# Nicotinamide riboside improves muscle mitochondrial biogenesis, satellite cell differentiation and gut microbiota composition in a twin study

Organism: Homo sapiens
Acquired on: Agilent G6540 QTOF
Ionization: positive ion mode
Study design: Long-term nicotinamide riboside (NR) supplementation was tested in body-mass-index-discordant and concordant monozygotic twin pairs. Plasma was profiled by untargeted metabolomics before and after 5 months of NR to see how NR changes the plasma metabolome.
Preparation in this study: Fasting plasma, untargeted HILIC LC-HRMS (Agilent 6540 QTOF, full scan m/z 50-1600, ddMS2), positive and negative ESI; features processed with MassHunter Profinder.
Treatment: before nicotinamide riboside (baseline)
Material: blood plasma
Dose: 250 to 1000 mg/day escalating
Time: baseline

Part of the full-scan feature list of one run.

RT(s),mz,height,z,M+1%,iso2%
5,312.156,8.5e2,-,-,-
5,290.288,5.2e2,-,-,-
7,239.083,8.0e2,-,-,-
7,156.113,5.9e2,-,-,-
7,182.137,4.2e2,-,-,-
7,379.325,4.1e2,-,-,-
7,528.421,4.7e2,-,-,-
7,542.423,4.4e2,-,-,-
7,356.316,4.2e2,-,-,-
7,211.142,4.1e2,-,-,-
8,209.166,5.1e2,-,-,-
8,244.263,4.3e2,-,-,-
8,340.283,4.2e2,-,-,-
8,440.384,6.5e2,-,-,-
8,452.353,3.9e2,-,-,-
9,199.130,1.1e3,-,-,-
10,354.339,4.3e2,-,-,-
10,438.338,4.7e2,-,-,-
11,240.200,5.8e2,-,-,-
12,193.142,7.7e2,-,-,-
12,228.231,6.0e2,-,-,-
12,398.375,5.2e2,-,-,-
12,211.174,5.0e2,-,-,-
12,396.351,4.3e2,-,-,-
12,123.056,4.0e2,-,-,-
12,336.275,3.9e2,-,-,-
13,337.144,6.8e2,-,-,-
13,170.125,5.6e2,-,-,-
13,125.070,4.5e2,-,-,-
14,199.130,8.6e2,-,-,-
14,229.115,4.5e2,-,-,-
15,237.233,7.4e2,-,-,-
15,313.328,5.2e2,-,-,-
15,138.098,4.2e2,-,-,-
15,171.149,5.9e2,-,-,-
15,498.404,4.6e2,-,-,-
15,398.370,4.0e2,-,-,-
15,127.086,4.0e2,-,-,-
16,147.982,5.5e2,-,-,-
16,366.319,5.1e2,-,-,-
16,202.180,4.4e2,-,-,-
16,224.174,4.4e2,-,-,-
16,234.097,1.0e3,-,-,-
16,203.064,1.0e3,-,-,-
16,364.306,6.1e2,-,-,-
16,145.076,5.2e2,-,-,-
17,372.277,8.0e2,-,-,-
17,440.358,5.2e2,-,-,-
17,133.075,4.9e2,-,-,-
17,128.107,3.9e2,-,-,-
18,316.324,7.3e2,-,-,-
18,123.055,5.0e2,-,-,-
18,141.103,4.8e2,-,-,-
18,272.257,4.2e2,-,-,-
18,100.112,4.2e2,-,-,-
18,178.127,4.1e2,-,-,-
18,125.090,9.6e2,-,-,-
18,366.317,4.0e2,-,-,-
18,421.350,3.8e2,-,-,-
19,429.341,4.9e2,-,-,-
19,235.131,4.8e2,-,-,-
19,312.155,7.4e2,-,-,-
19,319.285,6.6e2,-,-,-
19,172.169,5.3e2,-,-,-
19,182.135,4.4e2,-,-,-
19,128.142,3.9e2,-,-,-
20,213.140,8.8e2,-,-,-
20,200.164,6.0e2,-,-,-
20,256.226,4.8e2,-,-,-
20,313.328,4.4e2,-,-,-
20,306.279,4.2e2,-,-,-
21,157.134,7.3e2,-,-,-
21,272.232,7.0e2,-,-,-
21,277.196,5.9e2,-,-,-
21,216.195,5.0e2,-,-,-
21,205.085,4.6e2,-,-,-
21,571.463,1.1e3,-,-,-
21,156.114,6.4e2,-,-,-
21,110.059,4.5e2,-,-,-
21,629.502,4.2e2,-,-,-
22,350.289,5.9e2,-,-,-
22,152.118,4.9e2,-,-,-
22,238.188,4.5e2,-,-,-
23,89.060,5.5e2,-,-,-
23,184.142,4.6e2,-,-,-
23,396.359,4.5e2,-,-,-
23,316.320,7.8e2,-,-,-
23,337.322,6.3e2,-,-,-
23,141.959,4.6e2,-,-,-
24,229.198,9.9e2,-,-,-
24,164.143,4.9e2,-,-,-
27,754.402,2.2e3,-,-,-
27,175.148,2.1e3,-,-,-
27,409.370,1.9e3,-,-,-
27,391.285,1.6e3,-,-,-
27,639.324,1.5e3,-,-,-
27,419.350,2.2e3,-,-,-
27,333.299,2.1e3,-,-,-
27,242.214,1.5e3,-,-,-
28,752.373,2.1e3,-,-,-
28,497.423,2.1e3,-,-,-
28,628.503,1.7e3,-,-,-
28,317.211,1.6e3,-,-,-
28,123.117,1.4e3,-,-,-
28,601.424,1.4e3,-,-,-
28,266.222,1.4e3,-,-,-
28,440.352,1.2e3,-,-,-
29,150.127,2.1e3,-,-,-
29,311.223,1.9e3,-,-,-
29,461.325,1.9e3,-,-,-
29,139.122,1.6e3,-,-,-
29,419.316,1.5e3,-,-,-
29,462.327,1.3e3,-,-,-
29,644.494,2.1e3,-,-,-
29,428.337,1.5e3,-,-,-
29,680.343,1.4e3,-,-,-
29,732.547,1.4e3,-,-,-
30,923.012,1.7e3,-,-,-
30,384.304,1.6e3,-,-,-
30,578.283,2.0e3,-,-,-
30,708.346,1.7e3,-,-,-
30,810.411,1.6e3,-,-,-
30,940.473,1.5e3,-,-,-
31,276.196,2.0e3,-,-,-
31,638.338,1.7e3,-,-,-
31,603.303,1.4e3,-,-,-
31,537.535,1.3e3,-,-,-
31,710.360,1.3e3,-,-,-
31,143.117,1.0e3,-,-,-
32,530.281,2.0e3,-,-,-
32,840.423,2.0e3,-,-,-
32,882.435,1.9e3,-,-,-
32,237.134,1.8e3,-,-,-
32,754.382,1.7e3,-,-,-
32,838.408,1.7e3,-,-,-
32,768.398,1.6e3,-,-,-
32,884.447,1.6e3,-,-,-
32,896.448,1.4e3,1,58,-
32,1070.535,1.4e3,-,-,-
32,494.259,1.3e3,-,-,-
32,1186.584,1.0e3,-,-,-
32,796.398,2.3e3,1,38,-
32,475.218,2.1e3,-,-,-
32,212.144,2.0e3,-,-,-
32,559.274,1.4e3,-,-,-
32,1200.599,1.3e3,1,53,-
32,969.476,1.2e3,-,-,-
32,824.405,1.0e3,-,-,-
32,337.144,6.9e2,-,-,-
32,585.478,6.4e2,-,-,-
32,346.132,6.1e2,-,-,-
33,1028.523,2.0e3,-,-,-
33,926.459,1.9e3,1,67,-
33,1012.496,1.5e3,-,-,-
33,1014.509,1.4e3,-,-,-
33,970.485,1.3e3,1,58,-
33,148.112,1.3e3,-,-,-
33,599.253,1.3e3,-,-,-
33,128.108,1.2e3,-,-,-
33,678.330,1.2e3,-,-,-
33,1026.512,1.1e3,-,-,-
33,954.464,9.6e2,1,83,-
33,615.486,8.5e2,-,-,-
33,178.086,8.2e2,-,-,-
33,861.426,6.2e2,-,-,-
33,814.402,5.3e2,-,-,-
33,385.348,5.2e2,-,-,-
33,982.485,5.0e2,-,-,-
34,1158.588,1.5e3,1,49,-
34,677.306,1.5e3,-,-,-
34,1056.523,1.4e3,1,55,-
34,527.434,1.3e3,-,-,-
34,1288.650,1.3e3,-,-,-
34,199.132,1.2e3,-,-,-
34,1100.547,1.2e3,-,-,-
34,890.447,1.1e3,-,-,-
34,854.434,9.3e2,-,-,-
34,1142.557,9.3e2,-,-,-
34,1156.569,9.0e2,-,-,-
34,608.299,8.6e2,-,-,-
34,552.424,7.6e2,-,-,-
34,234.221,6.8e2,-,-,-
34,986.514,1.6e3,-,-,-
34,842.408,1.4e3,-,-,-
34,162.127,1.3e3,-,-,-
34,172.132,1.2e3,-,-,-
34,203.065,1.0e3,-,-,-
34,138.092,9.7e2,-,-,-
34,984.490,7.9e2,-,-,-
34,1272.620,7.7e2,-,-,-
34,869.437,7.5e2,-,-,-
34,1230.605,6.0e2,-,-,-
34,134.096,5.9e2,-,-,-
35,478.197,1.9e3,-,-,-
35,595.347,1.8e3,-,-,-
35,372.345,1.3e3,-,-,-
35,309.297,6.5e2,-,-,-
35,672.523,6.2e2,-,-,-
35,125.069,5.6e2,-,-,-
35,451.424,1.5e3,-,-,-
